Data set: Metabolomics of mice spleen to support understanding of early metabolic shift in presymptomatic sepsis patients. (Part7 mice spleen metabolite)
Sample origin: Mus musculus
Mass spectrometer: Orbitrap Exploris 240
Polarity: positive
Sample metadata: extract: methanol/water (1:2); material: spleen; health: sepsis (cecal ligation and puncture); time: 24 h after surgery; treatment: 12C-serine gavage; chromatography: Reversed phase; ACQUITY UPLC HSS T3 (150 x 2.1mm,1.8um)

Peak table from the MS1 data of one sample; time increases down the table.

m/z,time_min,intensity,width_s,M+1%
409.245,4.87,2.7e5,3,-
306.166,4.88,1.4e6,3,-
345.213,4.88,1.0e6,3,-
252.159,4.88,7.9e5,7,15
445.733,4.88,7.8e5,2,43
732.379,4.88,7.1e5,3,43
477.249,4.88,5.7e5,3,-
517.161,4.88,5.1e5,3,-
187.108,4.88,4.8e5,3,-
260.161,4.88,4.4e5,3,-
227.100,4.88,3.8e5,3,-
74.060,4.88,3.7e5,21,-
171.113,4.88,2.8e5,3,-
430.241,4.88,2.7e5,3,-
424.207,4.89,9.6e5,3,44
375.235,4.89,7.2e5,3,-
335.188,4.89,4.7e5,3,-
440.225,4.89,3.9e5,3,-
604.895,4.89,3.5e5,3,71
573.649,4.89,3.3e5,3,84
400.256,4.89,3.3e5,4,33
403.600,4.89,3.0e5,3,-
495.273,4.90,1.3e6,3,47
603.262,4.90,8.1e5,3,-
331.198,4.90,6.5e5,3,-
473.345,4.90,2.8e5,5,-
215.660,4.90,2.8e5,2,-
384.711,4.91,1.5e6,3,41
349.185,4.91,1.0e6,3,35
304.187,4.91,4.5e5,3,-
293.711,4.91,4.2e5,3,-
345.225,4.91,2.8e5,8,-
266.111,4.91,2.7e5,4,-
320.182,4.92,2.7e6,3,33
359.240,4.92,1.9e6,3,-
259.161,4.92,1.6e6,3,42
244.129,4.92,1.5e6,5,14
401.731,4.92,1.4e6,3,35
802.455,4.92,1.3e6,3,84
401.982,4.92,1.2e6,3,-
